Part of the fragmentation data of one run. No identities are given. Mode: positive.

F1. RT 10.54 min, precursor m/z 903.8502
[59.0631, 8]
[577.5152, 9]
[578.5225, 14]
[579.5253, 14]
[580.5302, 9]
[600.5078, 7]
[601.5134, 22]
[602.5210, 57]
[603.5273, 95]
[604.5329, 100]
[605.5421, 60]
[606.5455, 50]
[628.5391, 7]
[629.5427, 17]
[630.5461, 19]
[868.7740, 6]
[886.7857, 45]
[900.9045, 5]

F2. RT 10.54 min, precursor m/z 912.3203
[264.2677, 6]
[287.2365, 6]
[565.5190, 5]
[591.5317, 55]
[603.5313, 5]
[607.8539, 18]
[608.8582, 24]
[609.8677, 22]
[610.8757, 12]
[611.5043, 4]
[611.8796, 12]
[612.8888, 7]
[613.5190, 13]
[614.6260, 9]
[625.5187, 15]
[894.8671, 34]
[895.7728, 11]
[912.3176, 100]

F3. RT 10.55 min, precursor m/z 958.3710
[59.0630, 5]
[88.0796, 1]
[100.1134, 2]
[563.4995, 1]
[575.5165, 1]
[577.5107, 1]
[577.5327, 1]
[601.5267, 3]
[611.8771, 2]
[611.8997, 1]
[612.8809, 4]
[824.7570, 2]
[894.8671, 1]
[940.9492, 1]
[941.7568, 1]
[941.8005, 1]
[955.1634, 1]
[958.3732, 100]

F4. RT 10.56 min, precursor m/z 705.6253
[59.0639, 33]
[184.0705, 3]
[184.0775, 3]
[384.3511, 2]
[687.4728, 9]
[705.6274, 100]

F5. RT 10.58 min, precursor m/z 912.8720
[264.2701, 18]
[287.2354, 8]
[565.5157, 23]
[589.5225, 19]
[591.5323, 100]
[601.5209, 14]
[603.5367, 13]
[609.8632, 8]
[611.5082, 7]
[613.5182, 22]
[614.6227, 18]
[615.5398, 13]
[625.5207, 22]
[627.5337, 7]
[630.6188, 17]
[632.6337, 71]
[894.8630, 81]
[895.7720, 22]

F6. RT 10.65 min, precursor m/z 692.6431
[147.1171, 2]
[161.1321, 2]
[369.3526, 41]
[370.3563, 100]
[371.3594, 63]
[675.5976, 2]

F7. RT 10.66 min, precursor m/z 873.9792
[551.4962, 14]
[574.4952, 39]
[574.5933, 71]
[575.5013, 100]
[576.5096, 96]
[576.6094, 24]
[577.5237, 85]
[599.5007, 42]
[600.5135, 70]
[600.6104, 23]
[601.5192, 65]
[602.5065, 15]
[602.5303, 13]
[855.7341, 18]
[855.7606, 28]
[856.7337, 46]
[856.7635, 43]
[856.8393, 55]

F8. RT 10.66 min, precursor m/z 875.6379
[313.2781, 4]
[552.5061, 3]
[574.4963, 3]
[575.5031, 53]
[576.5068, 94]
[577.5200, 63]
[578.5244, 82]
[579.5283, 3]
[580.5283, 2]
[601.5190, 50]
[602.5225, 100]
[603.5388, 20]
[604.5456, 12]
[840.7504, 3]
[858.7658, 19]

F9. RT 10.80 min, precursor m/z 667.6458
[147.1171, 3]
[161.1325, 3]
[369.3525, 73]
[370.3559, 100]

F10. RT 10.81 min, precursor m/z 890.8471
[577.5194, 20]
[589.5211, 14]
[591.5360, 100]
[593.5507, 8]
[603.5366, 55]
[605.5513, 8]
[617.5524, 23]
[873.7922, 3]

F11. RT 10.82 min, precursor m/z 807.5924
[184.0736, 8]
[319.1922, 17]
[337.2150, 3]
[369.3544, 27]
[379.2099, 4]
[535.4674, 3]
[747.5583, 100]
[748.5668, 3]

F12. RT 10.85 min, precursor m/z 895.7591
[59.0634, 16]
[239.2372, 8]
[265.2538, 9]
[267.2676, 7]
[551.4991, 19]
[577.5147, 86]
[578.5254, 12]
[579.5301, 100]
[580.5286, 12]
[591.5374, 10]
[594.5437, 8]
[595.5530, 7]
[596.5551, 12]
[604.5358, 7]
[605.5451, 88]
[621.5689, 14]
[622.5891, 9]
[860.7167, 9]

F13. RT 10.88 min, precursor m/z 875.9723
[252.2715, 3]
[574.5890, 7]
[575.5034, 51]
[576.5069, 100]
[576.6050, 5]
[577.5198, 61]
[578.5230, 89]
[601.5198, 42]
[602.5220, 98]
[602.6268, 12]
[603.5327, 16]
[604.5386, 13]
[840.7526, 3]
[858.7631, 18]
[858.8691, 10]
[873.0132, 2]

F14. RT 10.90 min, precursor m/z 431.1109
[116.9688, 17]
[134.9797, 3]
[152.9895, 3]
[195.0361, 69]
[237.0844, 100]
[431.1170, 10]

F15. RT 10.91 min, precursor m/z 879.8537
[552.5063, 3]
[577.5193, 51]
[578.5224, 88]
[579.5339, 51]
[580.5369, 88]
[605.5505, 49]
[606.5536, 100]
[862.7906, 3]
[876.9912, 3]

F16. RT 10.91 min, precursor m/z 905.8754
[265.2533, 3]
[576.5081, 3]
[577.5191, 9]
[578.5225, 16]
[603.5345, 55]
[604.5375, 84]
[605.5494, 74]
[606.5520, 100]
[607.5671, 7]
[608.5690, 15]
[631.5647, 9]
[632.5687, 23]
[888.8083, 9]
[902.9210, 4]

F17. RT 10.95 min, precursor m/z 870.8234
[579.5365, 2]
[580.5365, 13]
[581.5401, 37]
[582.5445, 48]
[583.5458, 28]
[870.8278, 100]

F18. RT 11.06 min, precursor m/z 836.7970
[184.0732, 2]
[535.5073, 3]
[537.5248, 48]
[549.4899, 3]
[551.5059, 6]
[563.5397, 100]
[565.5534, 10]
[577.5192, 15]
[591.5699, 6]
[819.7835, 13]
[836.8018, 61]

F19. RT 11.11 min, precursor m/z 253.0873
[59.0633, 42]
[88.9372, 2]
[114.9531, 3]
[116.9684, 67]
[134.9778, 6]
[152.9882, 3]
[195.0359, 100]
[253.0895, 13]

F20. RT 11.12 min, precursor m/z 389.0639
[116.9682, 25]
[134.9785, 4]
[195.0363, 100]
[371.0529, 18]
[389.0660, 6]

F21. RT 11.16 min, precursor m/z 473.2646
[59.0624, 9]
[116.9678, 21]
[134.9767, 5]
[195.0358, 85]
[237.0820, 100]
[279.0929, 30]
[473.2674, 31]

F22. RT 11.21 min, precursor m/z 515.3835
[59.0625, 13]
[116.9669, 3]
[195.0362, 27]
[237.0810, 37]
[238.9982, 7]
[321.2373, 6]
[352.8650, 3]
[374.0690, 3]
[427.0761, 7]
[433.1877, 3]
[454.9810, 9]
[455.0149, 23]
[455.2203, 8]
[457.1035, 10]
[480.2946, 3]
[498.4438, 4]
[498.4624, 8]
[515.3828, 100]

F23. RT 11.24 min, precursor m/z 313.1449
[59.0621, 8]
[91.0548, 67]
[105.0302, 6]
[118.0875, 3]
[149.0245, 100]
[149.1316, 3]
[159.0818, 3]
[161.1077, 5]
[205.0841, 21]
[222.1226, 11]
[226.9957, 8]
[253.1029, 2]
[269.0381, 11]
[295.2305, 12]
[296.1810, 6]
[296.1917, 6]
[313.1473, 38]

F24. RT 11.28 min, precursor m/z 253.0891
[59.0628, 39]
[88.9377, 3]
[114.9527, 2]
[116.9680, 67]
[134.9786, 6]
[152.9883, 2]
[195.0363, 100]
[253.0889, 11]

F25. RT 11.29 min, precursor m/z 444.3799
[59.0633, 72]
[185.1174, 10]
[195.0400, 18]
[221.1521, 8]
[250.1811, 17]
[297.2612, 18]
[315.1826, 26]
[323.9834, 9]
[347.3141, 7]
[362.1927, 26]
[369.3564, 10]
[384.2104, 23]
[427.1244, 8]
[427.2986, 64]
[427.3273, 11]
[427.3578, 8]
[427.3799, 46]
[444.3776, 100]

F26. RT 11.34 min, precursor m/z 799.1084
[217.0174, 66]
[393.0374, 3]
[411.0463, 100]
[524.4766, 2]
[587.0742, 6]
[605.0734, 33]
[781.0656, 4]
[799.1008, 17]

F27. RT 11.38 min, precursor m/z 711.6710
[59.0633, 35]
[195.0359, 6]
[217.0180, 5]
[253.0806, 3]
[327.2212, 2]
[411.0545, 3]
[517.3019, 2]
[640.4209, 4]
[666.5001, 2]
[670.2272, 1]
[675.3797, 2]
[676.4144, 8]
[676.4368, 11]
[676.4731, 2]
[693.6702, 9]
[694.4609, 11]
[694.5867, 2]
[711.6733, 100]

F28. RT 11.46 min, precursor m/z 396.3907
[59.0627, 100]
[101.0597, 21]
[113.1340, 6]
[149.0221, 53]
[217.1464, 4]
[249.0733, 10]
[261.1547, 6]
[324.2144, 8]
[338.1939, 7]
[343.2315, 7]
[361.2067, 5]
[378.1922, 7]
[378.2048, 4]
[379.2029, 16]
[379.2200, 21]
[379.2504, 21]
[379.2956, 8]
[396.3879, 18]

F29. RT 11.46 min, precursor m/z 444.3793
[59.0626, 45]
[59.0838, 4]
[89.0602, 4]
[116.9746, 2]
[119.0913, 1]
[165.0912, 2]
[250.1111, 3]
[250.1780, 17]
[315.1718, 4]
[315.1806, 5]
[384.2246, 7]
[409.3319, 6]
[409.3771, 1]
[427.1693, 5]
[427.3093, 34]
[427.3746, 16]
[444.3810, 100]

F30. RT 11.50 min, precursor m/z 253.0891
[59.0631, 41]
[88.9368, 3]
[116.9683, 65]
[134.9778, 5]
[152.9896, 2]
[195.0363, 100]
[253.0898, 12]

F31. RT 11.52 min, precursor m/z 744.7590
[97.0993, 2]
[109.1026, 3]
[139.1466, 2]
[151.1501, 2]
[184.0734, 22]
[425.3253, 4]
[447.4836, 12]
[447.5024, 24]
[464.5122, 8]
[543.5827, 5]
[603.5269, 17]
[603.5548, 13]
[684.3897, 4]
[726.5491, 2]
[727.6937, 7]
[727.7324, 73]
[727.7714, 7]
[744.7610, 100]

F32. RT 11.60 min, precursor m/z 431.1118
[116.9680, 15]
[134.9771, 3]
[195.0357, 66]
[237.0833, 100]
[431.1115, 9]

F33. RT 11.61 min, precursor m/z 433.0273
[116.9686, 5]
[119.0844, 12]
[120.0895, 8]
[135.0812, 5]
[195.0358, 37]
[196.0359, 6]
[197.0437, 8]
[217.0183, 37]
[221.0160, 4]
[237.0856, 10]
[238.0839, 10]
[238.9993, 64]
[239.0883, 100]
[281.1386, 5]
[314.9801, 4]
[416.2135, 30]
[416.2603, 8]
[433.0266, 23]

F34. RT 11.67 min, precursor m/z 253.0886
[59.0634, 42]
[88.9375, 3]
[116.9685, 70]
[134.9787, 5]
[152.9894, 2]
[195.0367, 100]
[253.0901, 11]

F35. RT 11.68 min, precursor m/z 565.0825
[116.9683, 3]
[195.0360, 26]
[268.9515, 4]
[310.9955, 6]
[329.0085, 14]
[353.0431, 4]
[371.0544, 100]
[565.0800, 12]

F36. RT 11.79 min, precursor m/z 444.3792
[59.0622, 48]
[121.0655, 2]
[133.0846, 2]
[185.1139, 7]
[195.0317, 3]
[217.0205, 4]
[233.1819, 4]
[250.1783, 17]
[315.1818, 16]
[347.3151, 3]
[362.1866, 4]
[384.1934, 6]
[384.2173, 10]
[409.3570, 2]
[427.2568, 3]
[427.3101, 31]
[427.3792, 14]
[444.3776, 100]

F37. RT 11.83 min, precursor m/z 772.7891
[97.1017, 3]
[111.1174, 4]
[125.1324, 3]
[153.1639, 3]
[184.0735, 8]
[279.2307, 8]
[298.2745, 4]
[447.4156, 3]
[475.5232, 45]
[492.5478, 7]
[492.5642, 4]
[517.4980, 3]
[531.5102, 4]
[571.6127, 4]
[643.6560, 3]
[657.6345, 3]
[755.7692, 91]
[772.7896, 100]

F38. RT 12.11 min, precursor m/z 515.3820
[59.0632, 13]
[116.9694, 5]
[195.0350, 20]
[217.0178, 11]
[237.0825, 21]
[238.9992, 26]
[239.0872, 6]
[321.1789, 3]
[321.2049, 3]
[321.2392, 4]
[437.2079, 5]
[454.9732, 8]
[455.0109, 55]
[455.0899, 4]
[455.2182, 7]
[457.1072, 3]
[498.4568, 8]
[515.3848, 100]

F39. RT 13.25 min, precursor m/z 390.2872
[116.9679, 42]
[117.9715, 14]
[134.9786, 5]
[135.9821, 2]
[152.9897, 3]
[195.0357, 97]
[196.0392, 100]
[279.2337, 5]
[329.9593, 2]
[330.0152, 3]
[336.2555, 3]
[354.2628, 10]
[355.2859, 7]
[372.0580, 42]
[372.2746, 3]
[373.3114, 5]

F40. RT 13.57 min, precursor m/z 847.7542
[59.0629, 2]
[184.0705, 1]
[195.0330, 1]
[263.2418, 2]
[547.4727, 3]
[548.4830, 10]
[549.4922, 9]
[550.4963, 10]
[573.4920, 5]
[574.4931, 9]
[575.5080, 4]
[576.5084, 14]
[602.5231, 4]
[789.5895, 2]
[789.6232, 5]
[789.6568, 1]
[830.7171, 3]
[847.7543, 100]

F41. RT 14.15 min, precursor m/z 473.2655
[59.0625, 14]
[116.9681, 15]
[134.9793, 4]
[195.0359, 100]
[237.0826, 91]
[279.0942, 20]
[412.9521, 2]
[412.9812, 3]
[413.0295, 4]
[456.3245, 3]
[473.2634, 66]

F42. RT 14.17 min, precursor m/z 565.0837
[116.9683, 3]
[195.0360, 26]
[268.9506, 3]
[310.9987, 6]
[329.0078, 14]
[353.0446, 3]
[371.0551, 100]
[565.0809, 11]

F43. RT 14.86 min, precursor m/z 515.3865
[59.0625, 12]
[116.9676, 4]
[195.0367, 18]
[217.0201, 11]
[237.0828, 27]
[239.0009, 36]
[321.1472, 4]
[321.2134, 3]
[321.2404, 10]
[371.0428, 3]
[437.2159, 7]
[455.0116, 74]
[455.0894, 9]
[455.1045, 6]
[455.2183, 10]
[457.1089, 9]
[498.4730, 3]
[515.3849, 100]

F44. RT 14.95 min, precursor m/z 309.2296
[59.0500, 13]
[59.0630, 70]
[98.9774, 11]
[104.9913, 12]
[115.1207, 18]
[116.9659, 96]
[117.0904, 37]
[128.9854, 13]
[189.0042, 51]
[195.0359, 100]
[204.9851, 33]
[226.9902, 73]
[227.0372, 91]
[237.0829, 26]
[249.0698, 27]
[267.9847, 19]
[291.9584, 10]
[292.0935, 29]

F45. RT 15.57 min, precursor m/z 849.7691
[59.0621, 2]
[195.0347, 1]
[549.4807, 6]
[550.4899, 14]
[551.4951, 2]
[552.5067, 5]
[564.5043, 1]
[575.5069, 9]
[576.5056, 19]
[577.5187, 6]
[578.5260, 14]
[590.5365, 1]
[604.5322, 3]
[604.5621, 1]
[724.3482, 1]
[849.7688, 100]

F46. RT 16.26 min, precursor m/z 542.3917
[87.0454, 1]
[101.0604, 11]
[159.0697, 1]
[195.0353, 2]
[217.1430, 3]
[225.0037, 5]
[235.0272, 2]
[253.0414, 5]
[348.2618, 1]
[422.1862, 1]
[438.1474, 1]
[507.3340, 19]
[525.3555, 25]
[525.3881, 1]
[525.4803, 1]
[525.5182, 2]
[542.3882, 100]

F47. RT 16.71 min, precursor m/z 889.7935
[59.0633, 7]
[889.7913, 100]

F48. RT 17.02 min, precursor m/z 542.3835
[101.0609, 14]
[117.0930, 2]
[195.0385, 3]
[217.1413, 4]
[225.0022, 4]
[235.0267, 2]
[422.1804, 4]
[438.1882, 5]
[480.1273, 2]
[482.1985, 2]
[507.3347, 16]
[525.3345, 1]
[525.3613, 26]
[542.3867, 100]

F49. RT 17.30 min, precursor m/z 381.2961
[116.9682, 3]
[195.0367, 4]
[217.0189, 4]
[238.9998, 100]
[260.9590, 5]
[299.0087, 3]
[303.9723, 9]
[310.2255, 4]
[320.9616, 7]
[321.0023, 68]
[321.0927, 2]
[328.2372, 6]
[346.2496, 4]
[363.1996, 4]
[364.2593, 8]
[381.2994, 50]

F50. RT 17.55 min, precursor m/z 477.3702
[59.0617, 53]
[116.9699, 6]
[186.9961, 5]
[195.0344, 75]
[217.0179, 11]
[259.0676, 12]
[283.1159, 3]
[283.1646, 12]
[283.2287, 6]
[334.9535, 34]
[363.3108, 7]
[392.1561, 7]
[416.9560, 30]
[416.9685, 11]
[417.0592, 11]
[460.2853, 20]
[460.3095, 8]
[477.3741, 100]

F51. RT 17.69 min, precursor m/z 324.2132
[59.0534, 22]
[87.0446, 27]
[98.9771, 26]
[101.0609, 32]
[115.0757, 65]
[116.9669, 14]
[173.1171, 12]
[195.0372, 42]
[201.0457, 12]
[204.0145, 29]
[231.1529, 17]
[263.9828, 28]
[279.0946, 96]
[279.1851, 14]
[289.2009, 100]
[307.1748, 29]
[307.2031, 20]
[307.2622, 28]

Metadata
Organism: Homo sapiens
Clinical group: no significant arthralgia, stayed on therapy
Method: positive mode
Material: serum
Treatment: before aromatase inhibitor therapy
Time: baseline
Title: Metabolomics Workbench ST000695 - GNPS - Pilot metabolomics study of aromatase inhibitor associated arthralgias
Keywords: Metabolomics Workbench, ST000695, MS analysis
